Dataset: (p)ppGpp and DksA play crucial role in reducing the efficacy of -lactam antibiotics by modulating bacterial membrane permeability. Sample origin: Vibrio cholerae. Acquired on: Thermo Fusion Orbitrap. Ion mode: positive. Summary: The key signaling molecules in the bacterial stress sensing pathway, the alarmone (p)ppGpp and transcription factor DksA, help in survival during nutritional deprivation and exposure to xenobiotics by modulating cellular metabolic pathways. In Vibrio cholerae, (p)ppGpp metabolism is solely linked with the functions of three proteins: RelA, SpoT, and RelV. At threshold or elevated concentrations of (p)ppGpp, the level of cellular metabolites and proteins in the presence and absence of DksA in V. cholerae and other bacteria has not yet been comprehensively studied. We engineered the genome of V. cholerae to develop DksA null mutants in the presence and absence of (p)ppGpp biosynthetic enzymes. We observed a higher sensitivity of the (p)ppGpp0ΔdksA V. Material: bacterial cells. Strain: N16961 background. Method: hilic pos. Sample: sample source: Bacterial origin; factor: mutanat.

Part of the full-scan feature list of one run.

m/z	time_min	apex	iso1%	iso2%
90.0551	1.78	9.2e3	-	-
343.2956	1.78	8.1e3	-	-
627.9904	1.78	7.3e3	-	-
187.1264	1.78	6.6e3	-	-
611.1845	1.78	5.9e3	-	-
452.3220	1.78	5.6e3	-	-
732.9961	1.81	2.1e4	-	-
362.9740	1.81	1.9e4	-	-
680.9937	1.81	1.2e4	-	-
238.2278	1.81	4.8e3	-	-
214.1550	1.84	6.2e4	12	-
168.0656	1.84	5.9e4	-	-
251.1503	1.84	2.3e4	-	-
150.0550	1.84	2.1e4	-	-
176.0917	1.84	8.4e3	-	-
429.0185	1.84	8.3e3	-	-
139.1482	1.84	5.9e3	-	-
136.1050	1.84	5.2e3	-	-
154.0863	1.84	4.9e3	-	-
172.1526	1.84	4.3e3	-	-
231.2512	1.84	4.2e3	-	-
629.9876	1.87	7.8e3	-	-
521.9838	1.87	6.8e3	-	-
123.0917	1.87	5.3e3	-	-
728.0052	1.90	3.4e4	-	-
228.1707	1.90	2.3e4	-	-
678.9969	1.90	7.9e3	-	-
617.5254	1.90	7.4e3	-	-
464.9863	1.90	6.2e3	-	-
118.1227	1.90	5.2e3	-	-
170.0812	1.93	4.0e4	-	-
718.0220	1.93	2.5e4	-	-
272.1857	1.93	1.0e4	-	-
618.5237	1.93	8.2e3	-	-
743.9821	1.93	8.1e3	-	-
158.9811	1.93	4.3e3	-	-
722.0160	1.96	1.3e4	-	-
714.0298	1.96	1.2e4	-	-
108.9930	1.96	1.1e4	-	-
309.2465	1.96	4.2e3	-	-
